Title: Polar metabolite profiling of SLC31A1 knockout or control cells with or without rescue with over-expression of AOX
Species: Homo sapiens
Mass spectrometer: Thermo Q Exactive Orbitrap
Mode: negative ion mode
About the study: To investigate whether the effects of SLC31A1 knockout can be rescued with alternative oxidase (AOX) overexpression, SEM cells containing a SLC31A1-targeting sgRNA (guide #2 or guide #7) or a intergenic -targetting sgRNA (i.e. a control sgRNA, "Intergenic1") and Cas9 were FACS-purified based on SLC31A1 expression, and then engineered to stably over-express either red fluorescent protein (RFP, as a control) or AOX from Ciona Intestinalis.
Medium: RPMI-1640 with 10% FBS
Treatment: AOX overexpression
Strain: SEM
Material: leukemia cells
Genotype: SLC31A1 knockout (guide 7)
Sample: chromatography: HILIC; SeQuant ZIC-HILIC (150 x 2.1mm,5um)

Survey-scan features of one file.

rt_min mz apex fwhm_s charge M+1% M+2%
8.10 114.020 2.6e5 37 - - -
8.10 351.094 2.5e5 15 - - -
8.10 276.073 2.2e5 6 - - -
8.10 379.070 1.8e5 12 - - -
8.10 322.048 1.7e5 21 - - -
8.10 409.043 1.3e5 4 - - -
8.10 418.996 1.2e5 4 - - -
8.10 309.083 1.2e5 12 - - -
8.10 403.556 1.0e5 15 - - -
8.10 368.073 9.9e4 4 - - -
8.10 321.065 9.8e4 13 - - -
8.12 316.037 1.5e5 16 - - -
8.12 336.058 1.3e6 13 - - -
8.12 373.079 8.4e5 20 - - -
8.12 100.040 5.8e5 40 - - -
8.12 140.983 5.8e5 15 - - -
8.12 119.035 3.6e5 16 - - -
8.12 175.044 3.0e5 28 - - -
8.12 202.973 2.1e5 6 - - -
8.12 299.022 2.1e5 9 - - -
8.12 421.080 1.4e5 4 - - -
8.12 317.051 1.3e5 4 - - -
8.12 230.986 1.3e5 4 - - -
8.12 222.992 1.3e5 10 - - -
8.12 405.086 1.2e5 4 - - -
8.12 389.053 1.1e5 4 - - -
8.12 390.076 1.0e5 6 - - -
8.12 504.108 9.7e4 4 - - -
8.12 318.035 9.3e4 6 - - -
8.12 229.959 9.1e4 4 - - -
8.15 117.019 1.3e6 13 - - -
8.15 353.054 4.3e5 33 - - -
8.15 362.054 3.8e5 13 - - -
8.15 351.038 3.6e5 18 - - -
8.15 381.049 2.7e5 15 - - -
8.15 363.094 2.3e5 21 - - -
8.15 249.042 2.0e5 4 - - -
8.15 351.075 2.0e5 19 - - -
8.15 318.065 1.9e5 17 - - -
8.15 369.013 1.9e5 11 - - -
8.15 349.078 1.9e5 9 - - -
8.15 382.063 1.7e5 9 - - -
8.15 305.033 1.7e5 4 - - -
8.15 333.028 1.4e5 4 - - -
8.15 433.064 1.4e5 4 - - -
8.15 352.071 1.2e5 4 - - -
8.15 289.056 1.1e5 4 - - -
8.15 290.070 1.0e5 12 - - -
8.15 246.047 9.7e4 4 - - -
8.15 616.089 9.4e4 4 - - -
8.15 274.077 8.9e4 4 - - -
8.15 286.056 8.9e4 4 - - -
8.15 326.074 8.3e4 4 - - -
8.15 256.046 7.2e4 15 - - -
8.15 301.057 7.1e4 4 - - -
8.17 361.058 9.7e4 7 - - -
8.17 334.059 5.7e5 9 - - -
8.17 253.057 3.5e5 10 - - -
8.17 279.072 1.5e5 12 - - -
8.17 350.042 1.5e5 6 - - -
8.17 515.089 1.4e5 16 1 10 -
8.17 367.089 1.3e5 9 1 14 -
8.17 387.057 1.2e5 7 - - -
8.17 258.062 1.1e5 16 - - -
8.17 359.063 1.1e5 6 - - -
8.17 350.976 1.1e5 4 - - -
8.17 381.031 1.0e5 6 - - -
8.17 419.063 9.8e4 4 - - -
8.17 274.001 9.0e4 4 - - -
8.17 228.052 8.7e4 4 - - -
8.17 325.999 8.2e4 4 - - -
8.17 363.075 8.1e4 4 - - -
8.17 317.065 7.6e4 10 - - -
8.20 305.052 1.0e6 15 - - -
8.20 139.985 1.0e6 16 - - -
8.20 234.062 3.5e5 12 - - -
8.20 324.066 3.1e5 6 - - -
8.20 149.046 2.4e5 17 - - -
8.20 245.078 1.7e5 11 - - -
8.20 397.965 1.7e5 4 - - -
8.20 246.023 1.6e5 15 - - -
8.20 365.074 1.5e5 7 - - -
8.20 153.031 1.5e5 7 - - -
8.20 441.034 1.2e5 4 - - -
8.20 347.062 1.2e5 4 - - -
8.20 407.064 1.1e5 6 - - -
8.20 239.004 1.1e5 6 - - -
8.20 506.982 1.0e5 12 - - -
8.20 225.041 8.9e4 6 - - -
8.20 244.986 8.7e4 4 - - -
8.20 563.950 7.1e4 15 - - -
8.20 250.065 6.6e4 9 - - -
8.22 179.020 2.8e5 27 - - -
8.22 123.009 2.7e5 34 - - -
8.22 267.072 1.6e5 19 - - -
8.22 237.125 1.2e5 11 - - -
8.22 238.979 7.5e4 4 - - -
8.22 406.071 7.3e4 9 - - -
8.22 241.218 7.2e4 8 - - -
8.25 151.004 1.1e6 13 - - -
8.25 201.041 5.4e5 36 - - -
8.25 264.073 2.3e5 21 - - -
8.25 375.075 1.5e5 8 - - -
8.25 109.041 1.3e5 7 - - -
8.25 283.045 1.2e5 6 - - -
8.25 242.177 1.1e5 5 - - -
8.25 391.001 9.3e4 5 - - -
8.25 373.016 9.2e4 4 - - -
8.25 378.075 6.9e4 9 - - -
8.27 327.058 3.2e5 15 - - -
8.27 200.998 2.0e5 28 - - -
8.27 349.040 2.0e5 9 - - -
8.27 112.999 1.6e5 19 - - -
8.27 144.031 1.5e5 27 - - -
8.27 423.079 1.3e5 19 1 18 -
8.27 165.997 1.2e5 6 - - -
8.27 258.985 1.1e5 8 - - -
8.27 356.056 9.2e4 6 - - -
8.27 135.013 8.1e4 9 - - -
8.27 329.052 7.8e4 3 - - -
8.27 265.104 6.8e4 9 - - -
8.27 325.067 6.7e4 6 - - -
8.30 237.062 7.6e5 30 - - -
8.30 232.055 4.4e5 9 1 16 -
8.30 320.063 3.8e5 27 - - -
8.30 263.089 3.4e5 24 - - -
8.30 133.014 2.5e5 22 - - -
8.30 120.999 2.3e5 39 - - -
8.30 155.035 2.3e5 19 - - -
8.30 313.023 2.2e5 13 - - -
8.30 372.023 2.2e5 12 - - -
8.30 218.031 2.0e5 16 - - -
8.30 166.999 2.0e5 12 - - -
8.30 159.030 1.8e5 24 - - -
8.30 307.031 1.5e5 6 - - -
8.30 325.042 1.4e5 9 - - -
8.30 163.081 1.4e5 6 - - -
8.30 321.028 1.3e5 5 - - -
8.30 405.085 1.2e5 5 - - -
8.30 138.986 1.2e5 6 - - -
8.30 112.004 1.1e5 12 - - -
8.30 401.057 1.0e5 22 - - -
8.30 330.021 9.6e4 5 - - -
8.30 361.041 9.4e4 9 - - -
8.30 354.068 8.8e4 5 - - -
8.30 377.035 8.8e4 14 - - -
8.30 350.079 7.3e4 11 - - -
8.30 459.101 7.2e4 14 - - -
8.30 350.056 6.6e4 5 - - -
8.32 135.025 7.0e5 13 - - -
8.32 257.982 5.7e5 3 - - -
8.32 145.022 5.0e5 6 - - -
8.32 88.988 4.5e5 43 - - -
8.32 201.052 4.1e5 12 - - -
8.32 125.007 1.5e5 14 - - -
8.32 162.041 1.5e5 14 - - -
8.32 280.029 1.2e5 14 - - -
8.32 495.079 1.0e5 11 - - -
8.32 259.985 1.0e5 8 - - -
8.32 380.091 9.5e4 30 - - -
8.32 334.090 9.2e4 9 - - -
8.32 303.050 8.9e4 5 - - -
8.32 247.027 8.6e4 5 - - -
8.32 101.005 7.6e4 6 - - -
8.32 229.987 6.7e4 6 - - -
8.34 333.028 8.3e4 5 - - -
8.35 213.982 4.8e5 37 - - -
8.35 125.024 3.7e5 33 - - -
8.35 144.966 3.6e5 8 - - -
8.35 248.974 2.0e5 21 - - -
8.35 279.072 1.9e5 21 - - -
8.35 143.035 1.8e5 30 - - -
8.35 467.085 1.7e5 14 - - -
8.35 199.991 1.4e5 18 - - -
8.35 221.067 1.4e5 9 - - -
8.35 144.996 1.4e5 6 - - -
8.35 114.056 1.3e5 12 - - -
8.35 244.986 9.0e4 8 - - -
8.35 255.063 9.0e4 6 - - -
8.35 135.986 9.0e4 8 - - -
8.35 397.080 8.3e4 8 - - -
8.35 390.105 8.2e4 6 - - -
8.35 381.031 8.2e4 3 - - -
8.35 607.941 7.8e4 5 - - -
8.35 377.054 7.8e4 9 - - -
8.37 593.101 1.4e5 21 1 39 -
8.37 219.176 2.7e5 34 - - -
8.37 290.100 1.6e5 25 - - -
8.37 215.056 1.6e5 19 - - -
8.37 118.030 1.3e5 19 - - -
8.37 411.099 1.2e5 27 - - -
8.37 135.945 1.1e5 11 - - -
8.37 209.989 8.8e4 8 - - -
8.37 177.004 8.5e4 6 - - -
8.37 354.057 8.0e4 5 - - -
8.37 275.078 7.9e4 5 - - -
8.37 273.062 7.1e4 6 - - -
8.39 293.069 1.4e5 15 - - -
8.40 109.041 1.4e5 8 - - -
8.40 402.014 1.3e5 13 - - -
8.40 123.056 1.3e5 24 - - -
8.40 252.034 1.2e5 6 - - -
8.40 185.009 1.1e5 8 - - -
8.40 116.983 1.1e5 11 - - -
8.40 269.030 9.8e4 9 - - -
8.40 363.074 9.5e4 5 - - -
8.40 152.036 9.5e4 6 - - -
8.40 238.065 9.4e4 11 - - -
8.40 142.051 9.1e4 9 - - -
8.40 320.081 6.8e4 5 - - -
8.42 227.202 1.3e5 11 - - -
8.42 393.094 7.2e4 12 - - -
8.42 371.020 1.2e6 18 - - -
8.42 168.013 1.1e6 15 - - -
8.42 145.009 1.1e6 10 - - -
8.42 231.062 4.9e5 12 - - -
8.42 123.061 2.7e5 15 - - -
8.42 233.067 1.7e5 12 - - -
8.42 96.977 1.6e5 25 - - -
8.42 199.171 1.6e5 27 - - -
8.42 378.066 1.2e5 12 - - -
8.42 317.051 1.1e5 19 - - -
8.42 333.084 9.3e4 11 - - -
8.42 350.975 8.9e4 5 - - -
8.42 280.984 8.6e4 9 - - -
8.42 230.986 8.3e4 5 - - -
8.42 404.046 8.1e4 5 - - -
8.42 256.046 7.2e4 6 - - -
8.42 294.084 7.1e4 5 - - -
8.42 364.097 6.9e4 6 - - -
8.44 308.099 1.4e5 13 1 24 -
8.45 71.014 1.4e6 7 - - -
8.45 291.072 7.1e5 24 - - -
8.45 369.086 3.6e5 12 1 25 -
8.45 255.992 2.5e5 10 - - -
8.45 212.002 2.2e5 19 - - -
8.45 135.056 1.9e5 17 - - -
8.45 395.046 1.4e5 11 - - -
8.45 163.061 1.3e5 9 - - -
8.45 171.067 1.1e5 6 - - -
8.45 463.110 9.8e4 24 - - -
8.45 451.022 9.3e4 12 - - -
8.45 257.078 8.3e4 4 - - -
8.45 241.036 7.8e4 4 - - -
8.45 429.090 7.3e4 4 - - -
8.45 354.057 7.3e4 4 - - -
8.47 203.020 1.2e6 15 - - -
8.47 145.008 1.0e6 11 - - -
8.47 331.088 3.6e5 10 - - -
8.47 153.031 2.1e5 19 - - -
8.47 307.067 1.4e5 4 - - -
8.47 355.034 1.4e5 9 - - -
8.47 111.020 1.3e5 7 - - -
8.47 222.999 1.3e5 10 - - -
8.47 375.057 1.3e5 21 - - -
8.47 112.012 9.0e4 16 - - -
8.47 303.466 8.3e4 6 - - -
8.47 255.015 7.6e4 6 - - -
8.47 353.018 6.9e4 10 - - -
8.47 476.085 6.7e4 6 - - -
8.49 339.118 7.2e4 13 - - -
8.50 353.071 3.5e5 12 1 13 -
8.50 193.036 2.9e5 16 - - -
8.50 329.073 2.8e5 14 - - -
8.50 135.025 2.4e5 6 - - -
8.50 364.069 1.7e5 15 - - -
8.50 198.986 1.1e5 13 - - -
8.50 86.001 1.1e5 15 - - -
8.50 451.091 1.0e5 7 - - -
8.50 251.078 8.5e4 6 - - -
8.50 211.025 8.1e4 9 - - -
8.50 369.046 7.8e4 9 - - -
8.50 375.105 7.1e4 10 - - -
8.52 364.057 5.0e5 18 - - -
8.52 333.046 3.5e5 15 - - -
8.52 137.025 2.4e5 27 - - -
8.52 373.045 2.4e5 7 - - -
8.52 207.051 1.9e5 21 - - -
8.52 228.000 1.9e5 10 - - -
8.52 211.002 1.3e5 15 - - -
8.52 368.090 1.2e5 12 - - -
8.52 380.065 1.1e5 15 - - -
8.52 519.102 1.0e5 7 1 14 -
8.52 158.993 9.6e4 6 - - -
8.52 513.089 8.9e4 16 - - -
8.52 301.057 8.5e4 4 - - -
8.52 371.064 8.0e4 4 - - -
8.52 293.088 7.7e4 7 - - -
8.52 392.037 7.3e4 3 - - -
8.52 397.027 6.8e4 3 - - -
8.54 221.031 1.8e5 14 - - -
8.55 130.051 1.3e6 15 - - -
8.55 145.009 8.3e5 10 - - -
8.55 165.034 7.7e5 7 - - -
8.55 357.068 4.6e5 15 1 11 3
8.55 91.022 4.1e5 40 - - -
8.55 106.996 4.1e5 40 - - -
8.55 165.099 3.7e5 10 - - -
8.55 116.035 2.8e5 39 - - -
8.55 154.062 2.7e5 16 - - -
8.55 283.265 2.3e5 34 - - -
8.55 183.000 2.1e5 31 - - -
8.55 228.010 1.9e5 9 - - -
8.55 142.015 1.7e5 28 - - -
8.55 163.062 1.5e5 6 - - -
8.55 127.040 1.4e5 16 - - -
8.55 121.041 1.4e5 9 - - -
8.55 143.072 1.2e5 7 - - -
8.55 156.031 9.1e4 9 - - -
8.55 301.068 9.0e4 6 - - -
8.55 273.062 8.0e4 4 - - -
8.55 294.070 8.0e4 4 - - -
8.55 421.012 7.0e4 3 - - -
8.55 489.088 6.7e4 9 - - -
8.55 229.997 6.6e4 9 - - -
8.57 163.074 5.8e5 15 - - -
8.57 130.015 5.7e5 16 - - -
8.57 439.149 4.6e5 10 1 26 -
8.57 319.079 2.1e5 18 - - -
8.57 219.071 1.8e5 6 - - -
8.57 115.040 1.7e5 15 - - -
8.57 226.018 1.4e5 18 - - -
8.57 112.999 1.4e5 9 - - -
8.57 382.080 1.1e5 9 - - -
8.57 431.075 8.9e4 3 - - -
8.60 165.049 7.0e5 15 - - -
8.60 145.021 6.6e5 13 - - -
8.60 461.075 6.0e5 15 1 21 4
8.60 74.025 2.6e5 33 - - -
8.60 233.031 2.4e5 7 - - -
8.60 95.980 2.1e5 27 - - -
8.60 269.014 2.0e5 15 - - -
8.60 460.078 1.7e5 13 - - -
8.60 428.096 1.1e5 18 - - -
8.60 304.068 1.1e5 30 - - -
8.60 383.986 1.0e5 10 - - -
8.60 102.028 8.1e4 6 - - -
8.60 609.116 8.1e4 10 - - -
8.60 257.078 8.1e4 4 - - -
8.60 335.019 7.9e4 16 - - -
8.60 402.118 7.8e4 9 - - -
8.60 347.027 7.7e4 4 - - -
8.60 469.102 7.4e4 6 - - -
8.60 356.111 7.3e4 4 - - -
8.60 371.047 7.0e4 7 - - -
8.62 439.091 2.3e5 13 1 22 -
8.62 381.085 2.2e5 12 - - -
8.62 171.007 5.5e5 9 - - -
8.62 318.097 3.8e5 9 1 14 -
8.62 419.064 3.0e5 12 1 21 -
8.62 383.065 2.8e5 21 1 29 -
8.62 143.108 2.1e5 33 - - -
8.62 242.080 1.9e5 10 - - -
8.62 256.096 1.9e5 9 - - -
8.62 151.051 1.9e5 10 - - -
8.62 111.020 1.4e5 6 - - -
8.62 115.076 1.4e5 13 - - -
8.62 292.073 1.3e5 9 - - -
8.62 199.991 1.2e5 7 - - -
8.62 365.073 1.2e5 13 - - -
8.62 665.123 1.2e5 12 1 45 -
8.62 422.144 1.1e5 9 - - -
8.62 362.042 9.3e4 7 - - -
8.62 513.119 8.0e4 9 - - -
8.62 371.084 7.9e4 9 - - -
8.62 411.095 7.7e4 6 - - -
8.62 503.104 7.2e4 4 - - -
8.62 247.035 7.2e4 3 - - -
8.65 71.014 1.3e6 9 - - -
8.65 119.035 9.8e5 13 - - -
8.65 76.970 3.8e5 36 - - -
8.65 363.057 3.7e5 15 - - -
8.65 229.083 1.5e5 12 - - -
8.65 193.024 1.4e5 10 - - -
8.65 289.056 1.3e5 6 - - -
8.65 263.003 1.1e5 10 - - -
8.65 381.050 1.1e5 6 - - -
8.65 408.060 1.1e5 6 - - -
8.65 259.985 1.0e5 6 - - -
8.65 230.987 9.5e4 4 - - -
8.65 465.071 9.4e4 4 - - -
8.65 297.047 9.2e4 7 - - -
8.65 389.034 8.3e4 4 - - -
8.65 397.100 7.4e4 4 - - -
8.65 258.985 7.1e4 7 - - -
8.65 382.965 6.6e4 4 - - -
8.67 112.988 1.2e6 18 - - -
8.67 348.063 1.1e6 7 - - -
8.67 319.049 6.2e5 7 - - -
8.67 165.020 5.4e5 37 - - -
8.67 664.120 4.8e5 10 - - -
8.67 421.062 4.8e5 6 1 6 -
8.67 353.993 4.7e5 12 1 32 -
8.67 217.036 4.0e5 18 - - -
8.67 88.988 3.8e5 9 - - -
8.67 223.046 3.8e5 12 - - -
8.67 449.075 3.3e5 10 - - -
8.67 369.004 3.2e5 15 - - -
8.67 266.060 3.0e5 15 - - -
8.67 246.034 2.9e5 16 - - -
